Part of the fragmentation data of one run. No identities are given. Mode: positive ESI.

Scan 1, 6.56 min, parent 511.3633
104.1072[270],
105.1132[98],
113.1000[77],
116.9881[71],
125.0016[64],
142.0284[162],
154.9320[61],
166.0680[89],
184.0745[999],
202.0151[104],
207.0310[107],
230.9284[61],
248.0904[67],
252.8893[89],
256.0966[77],
258.1124[132],
265.1672[74],
287.1368[77],
306.9519[77],
310.8551[71],
325.2745[129],
337.2785[129],
348.7336[86],
354.3041[71],
365.1474[80],
371.9757[61],
437.8985[67],
469.0275[181],
472.2064[67],
473.2175[83],
492.3616[77],
508.2617[98],
509.1722[89],
509.2595[67],
509.3032[80],
511.3610[401]

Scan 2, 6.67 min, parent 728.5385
243.1450[66],
337.2072[97],
374.2607[605],
374.7618[270],
375.2633[81],
377.2688[999],
378.2727[163],
551.3995[204],
551.9028[142],
552.4045[55]

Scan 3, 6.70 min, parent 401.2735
85.0292[10],
113.1038[8],
121.1059[7],
129.0698[7],
131.0023[9],
140.0725[7],
161.1269[6],
162.1108[8],
184.0718[13],
196.9645[11],
209.1110[8],
209.1379[7],
230.8545[9],
259.2412[9],
310.3138[8],
341.2757[13],
345.1429[8],
368.2842[8],
369.2309[7],
374.2571[7],
374.7570[7],
383.2879[7],
398.2644[8],
398.7683[15],
399.2094[22],
399.3076[155],
399.6525[6],
401.2697[999]

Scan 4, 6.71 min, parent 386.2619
85.1007[83],
95.0857[169],
123.1208[83],
131.0050[114],
133.1037[69],
137.1345[118],
144.1085[69],
149.0006[93],
150.0054[80],
167.0197[104],
172.1026[83],
177.0210[159],
180.8420[73],
181.1065[73],
209.1221[197],
255.1462[80],
281.1085[73],
282.9888[76],
300.8245[69],
311.2267[66],
327.2263[66],
331.2177[93],
338.2039[97],
339.2466[90],
341.1984[83],
342.9694[100],
344.1916[135],
350.0088[86],
353.8490[76],
358.0548[73],
361.2848[145],
362.2197[62],
366.2919[62],
371.2576[62],
384.2232[83],
386.2600[999]

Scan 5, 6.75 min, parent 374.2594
85.0303[18],
93.0705[22],
95.0854[42],
97.0638[17],
99.0684[19],
112.0331[17],
114.0989[23],
116.9880[18],
122.1046[24],
123.1210[29],
124.1205[21],
131.0032[157],
133.1064[43],
149.0111[94],
155.1460[27],
161.1292[17],
163.1581[27],
167.0263[98],
197.1179[49],
199.8179[21],
206.1278[33],
243.1454[68],
245.2246[34],
263.2367[145],
265.2580[20],
297.1133[25],
317.6789[21],
319.2018[40],
337.2037[403],
338.2121[73],
338.2731[22],
341.2009[18],
355.2168[58],
357.1640[36],
365.0616[23],
374.2598[999]

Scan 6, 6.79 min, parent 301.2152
122.1071[58],
123.1229[44],
131.0215[61],
135.1172[66],
163.1493[53],
174.0601[53],
189.0511[83],
215.1418[49],
225.1762[83],
237.2251[51],
282.2851[49],
283.1932[44],
299.2747[46],
301.2131[999]

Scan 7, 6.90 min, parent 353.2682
75.0137[117],
79.0211[84],
97.1022[61],
111.1175[67],
120.0791[79],
148.0899[61],
176.9059[67],
190.0424[52],
202.9219[55],
241.1434[82],
245.2357[99],
249.9405[55],
251.2221[96],
264.1706[70],
275.1790[87],
292.2977[52],
308.2891[61],
316.7696[58],
331.2970[125],
332.3081[58],
349.1688[70],
353.2710[999]

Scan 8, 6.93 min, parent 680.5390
350.2612[110],
350.7626[44],
353.2687[999],
354.2719[138],
515.4008[73],
515.9031[48]

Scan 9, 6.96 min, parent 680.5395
350.2606[117],
350.7631[47],
353.2686[999],
354.2719[131],
515.4014[78],
515.9030[50]

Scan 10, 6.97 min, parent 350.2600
79.0544[29],
83.0877[32],
93.0043[32],
95.0858[36],
96.0902[36],
101.0562[32],
112.0285[221],
114.0193[25],
121.0341[92],
122.0350[25],
131.0043[72],
133.8329[39],
137.1334[55],
149.0141[144],
153.0072[27],
167.0277[38],
222.1394[31],
223.0421[47],
231.1457[614],
239.2380[80],
295.1942[54],
306.1180[29],
313.2029[51],
313.2779[33],
325.1523[34],
331.2192[330],
335.2878[37],
350.2596[999]

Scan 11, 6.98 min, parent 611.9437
88.0398[44],
104.1082[68],
163.0243[44],
184.0677[85],
192.9614[68],
244.0290[53],
282.1656[44],
283.1600[58],
291.1685[74],
313.2006[87],
331.2159[44],
341.2411[71],
354.2722[80],
359.2541[65],
428.0681[48],
437.7956[47],
446.7582[166],
446.8071[999],
447.3083[638],
447.8072[270],
448.3102[105],
448.7985[74],
487.2879[77],
506.3669[55],
507.3661[53],
546.3582[110],
609.3275[41]

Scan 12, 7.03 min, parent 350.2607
83.0819[20],
85.1009[25],
93.0702[19],
95.0855[30],
105.0704[13],
112.0292[45],
121.0327[13],
124.1533[14],
130.9999[51],
135.9624[17],
136.0475[19],
149.0128[51],
153.0092[15],
167.0240[74],
168.0286[15],
173.1285[16],
192.1281[18],
203.1343[20],
223.0522[68],
224.1062[14],
231.1453[45],
232.1424[23],
239.2378[65],
240.1499[27],
259.1411[16],
280.7373[19],
295.2044[27],
313.2072[65],
313.2751[52],
314.2183[26],
314.2755[31],
331.2174[181],
331.2884[23],
332.2215[72],
333.3629[17],
350.2610[999]

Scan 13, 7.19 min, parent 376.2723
85.1035[333],
86.0344[491],
95.0875[333],
112.0298[999],
122.0278[364],
140.9023[444],
148.9836[301],
149.1391[380],
167.0292[761],
168.0270[412],
244.1566[872],
253.0973[444],
263.2375[333],
266.2587[697],
321.2132[507],
332.3336[285],
333.0398[285],
335.1598[507],
339.2215[555],
339.2891[428],
341.1913[285],
356.3086[254],
357.2406[618],
361.2206[396],
374.2357[444]

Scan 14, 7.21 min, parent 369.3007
82.9497[76],
116.0737[76],
117.0808[69],
122.0597[79],
135.1159[60],
147.1194[119],
165.0871[93],
165.1242[53],
213.1676[106],
225.1806[63],
231.1043[69],
239.0937[60],
250.8105[69],
274.1215[96],
285.0020[69],
299.1369[79],
310.1945[76],
321.2008[109],
324.3662[76],
347.2996[53],
355.1976[63],
367.1419[53],
367.2387[73],
367.2878[106],
369.2970[999]

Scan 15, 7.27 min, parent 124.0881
83.0592[59],
124.0874[999]

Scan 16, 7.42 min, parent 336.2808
87.0440[666],
155.1870[694],
174.0138[638],
196.1247[916],
196.1481[999],
199.0411[833],
225.8726[527],
245.0342[638],
279.9625[777],
281.2171[444],
299.1921[444],
314.2220[916],
321.2722[611],
321.3147[583],
332.2201[805],
334.2095[638],
334.3052[611]

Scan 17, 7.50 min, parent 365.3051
138.9113[37],
169.0505[31],
219.0306[54],
258.8272[59],
264.2735[36],
310.1472[33],
340.1395[49],
363.2916[114],
365.3022[999]

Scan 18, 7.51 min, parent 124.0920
83.0610[999],
102.9538[538],
116.9713[615]

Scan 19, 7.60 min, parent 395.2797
107.0484[62],
120.0861[78],
142.1607[44],
144.1042[55],
225.1312[51],
281.1386[64],
307.1354[41],
309.1479[67],
327.2311[39],
335.2680[60],
337.1255[39],
353.2025[39],
354.1464[51],
358.2232[41],
391.0594[39],
393.1347[80],
393.2120[44],
393.2466[57],
393.3217[76],
395.2807[999]

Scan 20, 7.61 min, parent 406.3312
80.9494[77],
155.0165[91],
270.1704[50],
312.7769[77],
333.3365[61],
339.1832[55],
339.2126[99],
340.2106[44],
341.1786[61],
349.2032[58],
349.2652[47],
358.3261[61],
360.2852[69],
360.3248[132],
360.3556[88],
365.1816[119],
372.2556[50],
391.1650[55],
398.1207[69],
399.8723[97],
404.1501[44],
404.1878[75],
406.3275[999]

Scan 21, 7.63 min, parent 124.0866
81.0462[39],
124.0886[999]

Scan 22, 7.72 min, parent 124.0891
79.0499[48],
84.0435[40],
109.0536[48],
116.9723[50],
124.0874[999]

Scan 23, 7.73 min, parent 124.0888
84.0598[33],
124.0881[999]

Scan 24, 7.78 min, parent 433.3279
112.0179[57],
120.0794[148],
147.1276[104],
151.0789[164],
191.1024[84],
226.9562[251],
227.9506[54],
292.2405[57],
294.9406[77],
305.3112[60],
362.1956[67],
409.2874[174],
431.0108[74],
431.2268[74],
431.2886[154],
433.3322[999]

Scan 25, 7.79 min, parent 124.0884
83.0595[88],
90.9485[80],
101.9466[65],
116.9746[50],
124.0859[999]

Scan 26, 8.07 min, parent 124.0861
123.0913[152],
123.9649[91],
124.0873[999],
124.1184[87]

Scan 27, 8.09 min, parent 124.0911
84.0577[45],
116.9703[33],
124.0876[999]

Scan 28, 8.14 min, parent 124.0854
83.0565[53],
115.8562[44],
115.9669[58],
116.9731[25],
124.0871[999]

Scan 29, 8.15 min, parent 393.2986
107.9677[65],
122.0294[76],
133.0979[44],
139.1453[63],
150.9969[82],
155.0086[128],
158.9592[68],
164.0588[71],
173.0090[63],
184.0717[65],
222.7826[68],
226.9476[106],
249.9147[49],
276.1644[71],
300.3105[98],
321.1737[44],
322.9696[55],
325.2848[74],
332.9886[49],
333.2769[74],
334.9785[46],
340.9559[60],
391.2220[57],
391.3631[98],
393.2981[999]

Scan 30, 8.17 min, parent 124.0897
83.0604[33],
108.0819[25],
116.9724[49],
124.0876[999]

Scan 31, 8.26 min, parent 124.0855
83.0598[52],
84.0467[21],
108.0674[25],
116.9709[38],
117.9602[22],
124.0869[999]

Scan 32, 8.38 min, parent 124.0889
82.0455[11],
83.0616[17],
116.9711[13],
119.9582[14],
124.0875[999]

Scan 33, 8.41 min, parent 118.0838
76.9310[44],
118.0860[999]

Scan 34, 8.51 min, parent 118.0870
76.9315[29],
118.0867[999]

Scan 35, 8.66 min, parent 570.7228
107.9687[225],
117.0909[233],
125.1368[150],
170.9682[218],
181.0821[143],
184.8907[150],
210.9687[165],
219.9118[165],
231.0559[203],
244.8577[135],
276.1802[180],
282.9327[225],
284.8093[158],
285.2936[218],
289.1786[188],
293.1243[150],
300.2886[128],
311.2598[195],
320.8657[180],
342.7682[180],
353.7998[128],
372.1595[158],
380.2429[188],
380.8023[135],
388.8546[173],
402.7314[120],
404.9193[398],
468.7237[173],
504.4409[406],
516.3405[165],
533.0639[128],
537.1074[210],
550.4396[165],
567.3627[255],
568.5640[331],
570.7290[999]

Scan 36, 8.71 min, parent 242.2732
85.1012[999],
116.9757[311],
152.0390[459],
174.0247[311],
184.8904[491],
192.8737[377],
197.1578[409],
228.9050[721]

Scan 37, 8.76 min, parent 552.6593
107.9672[72],
158.9695[47],
180.0889[61],
184.8646[54],
184.8929[85],
187.0635[45],
226.0769[63],
241.8859[45],
247.8877[79],
270.2708[43],
282.2772[45],
284.7854[54],
284.8144[49],
285.8121[40],
298.3523[56],
352.8030[72],
369.7858[40],
382.9651[56],
384.7347[52],
439.9115[45],
536.4763[52],
549.4238[49],
550.2422[61],
550.5600[67],
550.6324[999],
552.6619[47]

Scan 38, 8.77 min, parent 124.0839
83.0602[44],
107.0622[9],
116.9693[8],
124.0866[999]

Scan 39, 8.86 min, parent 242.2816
90.9784[61],
169.9943[58],
184.8914[53],
201.0349[48],
202.9014[51],
242.2840[999]

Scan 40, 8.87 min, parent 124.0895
83.0543[12],
84.0448[10],
107.0629[13],
124.0871[999]

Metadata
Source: Homo sapiens
Mass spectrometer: impact
Study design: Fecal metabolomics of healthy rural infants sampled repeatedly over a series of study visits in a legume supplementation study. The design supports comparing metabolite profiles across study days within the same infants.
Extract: ethanol-water (9:1)
Time: day 0
Material: feces
Clinical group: healthy
Method: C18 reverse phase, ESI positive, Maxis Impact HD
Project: Malawi Legume Study
